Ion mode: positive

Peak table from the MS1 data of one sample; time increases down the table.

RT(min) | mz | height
17.43 | 569.448 | 7.5e1
17.43 | 833.212 | 6.4e1
17.43 | 528.533 | 5.1e1
17.43 | 458.357 | 4.7e1
17.44 | 505.422 | 1.3e2
17.44 | 777.535 | 1.3e2
17.44 | 633.576 | 1.2e2
17.44 | 617.551 | 1.2e2
17.44 | 616.448 | 9.5e1
17.44 | 730.565 | 9.1e1
17.44 | 793.526 | 7.8e1
17.44 | 406.327 | 5.8e1
17.44 | 392.303 | 5.1e1
17.45 | 664.638 | 1.2e2
17.45 | 451.383 | 1.1e2
17.45 | 436.375 | 9.8e1
17.45 | 627.515 | 9.6e1
17.45 | 540.428 | 8.1e1
17.45 | 638.537 | 7.3e1
17.45 | 786.599 | 6.2e1
17.45 | 644.461 | 5.7e1
17.45 | 760.558 | 5.0e1
17.45 | 561.490 | 1.3e2
17.45 | 439.379 | 9.2e1
17.45 | 501.392 | 8.8e1
17.45 | 489.322 | 7.9e1
17.45 | 706.679 | 7.7e1
17.45 | 751.514 | 6.5e1
17.45 | 500.393 | 5.8e1
17.46 | 733.521 | 1.2e2
17.46 | 503.410 | 1.2e2
17.46 | 462.388 | 1.1e2
17.46 | 742.596 | 9.2e1
17.46 | 793.539 | 8.6e1
17.46 | 569.560 | 7.5e1
17.46 | 685.187 | 7.4e1
17.46 | 448.370 | 7.3e1
17.46 | 687.644 | 6.0e1
17.46 | 732.703 | 4.4e1
17.46 | 377.302 | 3.9e1
17.47 | 698.585 | 1.4e2
17.47 | 613.505 | 1.2e2
17.47 | 688.634 | 1.1e2
17.47 | 692.655 | 1.0e2
17.47 | 832.207 | 8.7e1
17.47 | 611.616 | 6.5e1
17.47 | 499.490 | 5.0e1
17.47 | 322.290 | 4.9e1
17.47 | 730.688 | 4.9e1
17.47 | 688.489 | 4.6e1
17.47 | 331.201 | 3.3e1
17.48 | 575.504 | 1.2e2
17.48 | 533.463 | 1.2e2
17.48 | 559.475 | 1.1e2
17.48 | 672.619 | 1.0e2
17.48 | 721.548 | 8.2e1
17.48 | 460.356 | 6.9e1
17.48 | 497.376 | 4.9e1
17.49 | 531.429 | 1.4e2
17.49 | 678.645 | 1.2e2
17.49 | 273.161 | 1.1e2
17.49 | 689.498 | 1.1e2
17.49 | 668.568 | 1.0e2
17.49 | 597.577 | 9.6e1
17.49 | 541.420 | 8.8e1
17.49 | 383.324 | 6.9e1
17.49 | 570.578 | 6.3e1
17.49 | 471.350 | 5.9e1
17.49 | 514.510 | 4.7e1
17.49 | 581.440 | 4.7e1
17.50 | 587.497 | 1.2e2
17.50 | 545.452 | 1.2e2
17.50 | 511.475 | 1.0e2
17.50 | 595.468 | 7.5e1
17.50 | 751.494 | 6.9e1
17.50 | 710.613 | 6.6e1
17.50 | 788.576 | 6.1e1
17.50 | 689.656 | 5.4e1
17.50 | 427.382 | 4.9e1
17.50 | 291.245 | 4.8e1
17.50 | 382.332 | 4.5e1
17.50 | 367.300 | 4.5e1
17.50 | 605.553 | 1.4e2
17.50 | 450.389 | 1.3e2
17.50 | 658.596 | 1.2e2
17.50 | 652.640 | 1.1e2
17.50 | 409.344 | 7.1e1
17.50 | 583.454 | 7.1e1
17.50 | 665.651 | 6.9e1
17.50 | 639.626 | 5.9e1
17.50 | 835.211 | 3.4e1
17.51 | 490.409 | 1.2e2
17.51 | 451.387 | 1.1e2
17.51 | 511.483 | 9.9e1
17.51 | 397.332 | 9.1e1
17.51 | 380.317 | 8.3e1
17.51 | 456.432 | 7.4e1
17.51 | 336.279 | 5.7e1
17.52 | 670.574 | 1.4e2
17.52 | 481.434 | 1.1e2
17.52 | 613.514 | 1.1e2
17.52 | 525.500 | 1.0e2
17.52 | 437.373 | 1.0e2
17.52 | 407.325 | 9.3e1
17.52 | 637.614 | 9.1e1
17.52 | 665.640 | 7.1e1
17.52 | 460.370 | 6.8e1
17.52 | 597.602 | 6.2e1
17.52 | 412.380 | 5.6e1
17.52 | 182.190 | 3.6e1
17.53 | 581.562 | 1.3e2
17.53 | 671.549 | 1.3e2
17.53 | 422.362 | 9.0e1
17.53 | 704.658 | 8.9e1
17.53 | 425.365 | 8.8e1
17.53 | 790.561 | 6.7e1
17.53 | 711.594 | 6.4e1
17.53 | 554.436 | 6.4e1
17.53 | 569.567 | 6.3e1
17.53 | 367.308 | 5.9e1
17.53 | 382.327 | 4.7e1
17.53 | 908.228 | 3.8e1
17.54 | 712.605 | 1.1e2
17.54 | 599.492 | 1.1e2
17.54 | 661.613 | 9.4e1
17.54 | 499.389 | 9.1e1
17.54 | 690.660 | 9.1e1
17.54 | 746.543 | 8.5e1
17.54 | 567.444 | 7.1e1
17.54 | 788.588 | 5.5e1
17.54 | 368.302 | 5.3e1
17.55 | 585.465 | 1.2e2
17.55 | 514.419 | 1.2e2
17.55 | 658.487 | 1.2e2
17.55 | 559.464 | 1.2e2
17.55 | 420.339 | 8.5e1
17.55 | 555.538 | 8.5e1
17.55 | 598.596 | 6.6e1
17.55 | 612.616 | 5.8e1
17.56 | 505.423 | 1.3e2
17.56 | 702.520 | 1.3e2
17.56 | 643.542 | 1.2e2
17.56 | 629.533 | 1.2e2
17.56 | 616.450 | 1.1e2
17.56 | 726.615 | 9.1e1
17.56 | 425.356 | 9.0e1
17.56 | 834.204 | 6.6e1
17.56 | 354.282 | 6.1e1
17.56 | 688.507 | 5.3e1
17.56 | 291.249 | 4.6e1
17.56 | 682.600 | 1.1e2
17.56 | 423.346 | 9.1e1
17.56 | 448.377 | 9.0e1
17.56 | 617.557 | 8.7e1
17.56 | 611.502 | 8.1e1
17.56 | 718.680 | 6.8e1
17.56 | 584.589 | 5.9e1
17.56 | 381.312 | 5.9e1
17.56 | 686.185 | 5.0e1
17.57 | 479.420 | 1.2e2
17.57 | 641.533 | 1.1e2
17.57 | 502.414 | 9.5e1
17.57 | 434.370 | 8.5e1
17.57 | 702.664 | 8.5e1
17.57 | 433.335 | 6.6e1
17.57 | 694.684 | 6.5e1
17.57 | 790.571 | 6.0e1
17.57 | 432.339 | 4.1e1
17.58 | 492.438 | 1.4e2
17.58 | 609.589 | 1.2e2
17.58 | 688.644 | 1.0e2
17.58 | 666.644 | 7.8e1
17.58 | 568.448 | 7.6e1
17.58 | 683.582 | 7.2e1
17.58 | 523.837 | 5.3e1
17.58 | 398.355 | 5.0e1
17.59 | 553.519 | 1.3e2
17.59 | 631.567 | 1.0e2
17.59 | 613.494 | 9.6e1
17.59 | 661.605 | 8.6e1
17.59 | 501.399 | 8.4e1
17.59 | 470.447 | 8.0e1
17.59 | 454.429 | 7.9e1
17.59 | 411.343 | 7.0e1
17.60 | 439.379 | 8.1e1
17.60 | 435.351 | 6.4e1
17.60 | 639.638 | 5.6e1
17.61 | 644.584 | 1.3e2
17.61 | 533.348 | 1.0e2
17.61 | 500.401 | 6.9e1
17.61 | 749.500 | 5.7e1
17.61 | 621.388 | 5.4e1
17.61 | 359.232 | 5.2e1
17.61 | 145.986 | 4.9e1
17.61 | 795.514 | 4.2e1
17.61 | 487.365 | 1.4e2
17.61 | 676.639 | 1.3e2
17.61 | 313.229 | 1.2e2
17.61 | 527.416 | 9.9e1
17.61 | 781.157 | 9.2e1
17.61 | 497.465 | 8.4e1
17.61 | 433.342 | 6.4e1
17.61 | 442.418 | 5.7e1
17.61 | 561.371 | 5.2e1
17.62 | 647.591 | 1.2e2
17.62 | 415.291 | 1.2e2
17.62 | 547.377 | 9.5e1
17.62 | 790.216 | 8.5e1
17.62 | 371.267 | 8.2e1
17.62 | 577.378 | 7.9e1
17.62 | 595.465 | 6.9e1
17.62 | 733.529 | 6.8e1
17.62 | 707.467 | 6.8e1
17.62 | 779.195 | 4.9e1
17.62 | 327.240 | 4.4e1
17.62 | 384.341 | 3.5e1
17.63 | 553.529 | 1.1e2
17.63 | 567.543 | 1.1e2
17.63 | 429.305 | 1.1e2
17.63 | 710.606 | 8.4e1
17.63 | 675.621 | 6.1e1
17.63 | 215.122 | 6.1e1
17.63 | 472.370 | 4.9e1
17.63 | 173.078 | 4.1e1
17.63 | 315.172 | 3.8e1
17.64 | 581.550 | 1.2e2
17.64 | 689.504 | 7.7e1
17.64 | 675.495 | 7.4e1
17.64 | 719.533 | 6.4e1
17.64 | 681.554 | 5.8e1
17.65 | 473.357 | 1.3e2
17.65 | 587.489 | 1.2e2
17.65 | 631.559 | 1.1e2
17.65 | 654.567 | 1.1e2
17.65 | 540.425 | 8.4e1
17.65 | 625.511 | 8.2e1
17.65 | 575.402 | 7.9e1
17.65 | 702.650 | 7.0e1
17.65 | 676.514 | 4.5e1
17.66 | 569.446 | 1.1e2
17.66 | 493.436 | 1.1e2
17.66 | 629.530 | 1.0e2
17.66 | 409.339 | 8.8e1
17.66 | 663.618 | 8.6e1
17.66 | 597.591 | 7.9e1
17.66 | 751.491 | 7.0e1
17.66 | 382.329 | 5.1e1
17.66 | 800.601 | 4.0e1
17.67 | 530.437 | 1.4e2
17.67 | 479.412 | 1.3e2
17.67 | 430.319 | 5.0e1
17.67 | 338.330 | 4.8e1
17.67 | 475.381 | 1.4e2
17.67 | 447.344 | 1.0e2
17.67 | 623.603 | 1.0e2
17.67 | 649.620 | 9.7e1
17.67 | 611.483 | 5.4e1
17.68 | 584.477 | 1.4e2
17.68 | 465.394 | 1.3e2
17.68 | 273.163 | 1.2e2
17.68 | 451.383 | 1.1e2
17.68 | 616.452 | 9.0e1
17.68 | 395.327 | 8.1e1
17.68 | 368.296 | 7.6e1
17.68 | 500.400 | 7.2e1
17.68 | 659.605 | 7.1e1
17.68 | 531.364 | 6.7e1
17.68 | 575.388 | 6.4e1
17.68 | 532.345 | 5.9e1
17.68 | 705.670 | 4.6e1
17.69 | 621.581 | 1.3e2
17.69 | 712.604 | 1.1e2
17.69 | 678.651 | 9.8e1
17.69 | 498.482 | 9.6e1
17.69 | 583.471 | 9.1e1
17.69 | 380.322 | 9.0e1
17.69 | 514.407 | 7.9e1
17.69 | 703.645 | 5.7e1
17.69 | 406.321 | 5.0e1
17.70 | 489.401 | 1.0e2
17.70 | 422.353 | 9.7e1
17.70 | 514.417 | 9.3e1
17.70 | 394.332 | 8.3e1
17.70 | 597.580 | 7.9e1
17.70 | 639.502 | 7.3e1
17.70 | 569.558 | 7.0e1
17.70 | 704.522 | 6.9e1
17.70 | 471.346 | 6.5e1
17.70 | 500.501 | 5.0e1
17.70 | 746.711 | 4.5e1
17.71 | 658.493 | 1.3e2
17.71 | 481.432 | 1.2e2
17.71 | 690.644 | 1.1e2
17.71 | 672.614 | 1.1e2
17.71 | 408.346 | 1.0e2
17.71 | 645.584 | 1.0e2
17.71 | 692.668 | 8.5e1
17.71 | 471.356 | 7.6e1
17.71 | 711.586 | 7.6e1
17.71 | 663.631 | 7.2e1
17.71 | 567.450 | 6.8e1
17.71 | 472.364 | 5.3e1
17.71 | 195.118 | 3.9e1
17.72 | 603.535 | 1.4e2
17.72 | 671.551 | 1.1e2
17.72 | 643.553 | 1.0e2
17.72 | 668.566 | 1.0e2
17.72 | 677.641 | 7.4e1
17.72 | 685.181 | 5.6e1
17.72 | 570.573 | 5.5e1
17.72 | 687.510 | 4.9e1
17.72 | 558.467 | 1.4e2
17.72 | 599.492 | 1.4e2
17.72 | 674.626 | 1.3e2
17.72 | 503.403 | 1.3e2
17.72 | 587.496 | 1.2e2
17.72 | 612.513 | 1.2e2
17.72 | 397.338 | 9.5e1
17.72 | 541.420 | 9.3e1
17.72 | 651.631 | 8.3e1
17.72 | 624.497 | 7.2e1
17.72 | 716.670 | 6.9e1
17.72 | 457.332 | 5.9e1
17.72 | 336.287 | 5.6e1
17.72 | 514.508 | 5.5e1
17.72 | 688.499 | 5.1e1
17.73 | 491.415 | 1.4e2
17.73 | 565.528 | 1.4e2
17.73 | 626.549 | 1.3e2
17.73 | 489.392 | 1.2e2
17.73 | 447.350 | 1.2e2
17.73 | 641.533 | 1.1e2
17.73 | 443.320 | 1.1e2
17.73 | 555.438 | 9.5e1
17.73 | 431.319 | 9.1e1
17.73 | 391.286 | 7.6e1
17.73 | 597.588 | 7.3e1
17.73 | 583.583 | 7.1e1
17.73 | 737.540 | 6.9e1
17.73 | 667.544 | 6.4e1
17.73 | 483.361 | 5.7e1
17.73 | 406.329 | 5.7e1
17.73 | 665.649 | 5.5e1
17.73 | 338.337 | 5.3e1
17.73 | 842.648 | 4.4e1
17.73 | 331.204 | 4.3e1
17.74 | 530.444 | 1.4e2
17.74 | 631.534 | 1.4e2
17.74 | 559.470 | 1.3e2
17.74 | 476.402 | 1.2e2
17.74 | 421.339 | 1.2e2
17.74 | 595.576 | 1.1e2
17.74 | 397.332 | 9.2e1
17.74 | 435.356 | 8.7e1
17.74 | 426.384 | 8.0e1
17.74 | 555.546 | 6.8e1
17.74 | 739.603 | 6.3e1
17.74 | 420.342 | 6.3e1
17.74 | 398.350 | 6.1e1
17.74 | 619.427 | 6.0e1
17.74 | 672.494 | 5.5e1
17.74 | 577.381 | 5.5e1
17.74 | 794.679 | 4.2e1
17.75 | 493.433 | 1.4e2
17.75 | 479.413 | 1.3e2
17.75 | 575.505 | 1.3e2
17.75 | 477.397 | 1.3e2
17.75 | 463.385 | 1.3e2
17.75 | 702.517 | 1.2e2
17.75 | 516.432 | 1.2e2
17.75 | 688.634 | 1.1e2
17.75 | 459.338 | 1.0e2
17.75 | 411.351 | 1.0e2
17.75 | 655.546 | 9.6e1
17.75 | 616.445 | 9.5e1
17.75 | 533.354 | 8.8e1
17.75 | 568.455 | 8.8e1
17.75 | 456.431 | 6.2e1
17.75 | 195.123 | 4.3e1
17.76 | 619.560 | 1.4e2
17.76 | 505.424 | 1.3e2
17.76 | 503.412 | 1.2e2
17.76 | 467.411 | 1.2e2
17.76 | 407.324 | 1.2e2
17.76 | 511.478 | 1.2e2
17.76 | 627.524 | 1.1e2
17.76 | 597.471 | 1.1e2
17.76 | 488.393 | 1.0e2
17.76 | 474.381 | 1.0e2
17.76 | 462.387 | 9.8e1
17.76 | 652.642 | 9.5e1
17.76 | 671.574 | 9.3e1
17.76 | 484.470 | 8.8e1
17.76 | 732.564 | 8.2e1
17.76 | 322.288 | 7.5e1
17.76 | 673.610 | 6.8e1
17.76 | 569.565 | 6.2e1
17.76 | 584.587 | 5.8e1
17.76 | 291.249 | 5.8e1
17.76 | 354.279 | 5.1e1
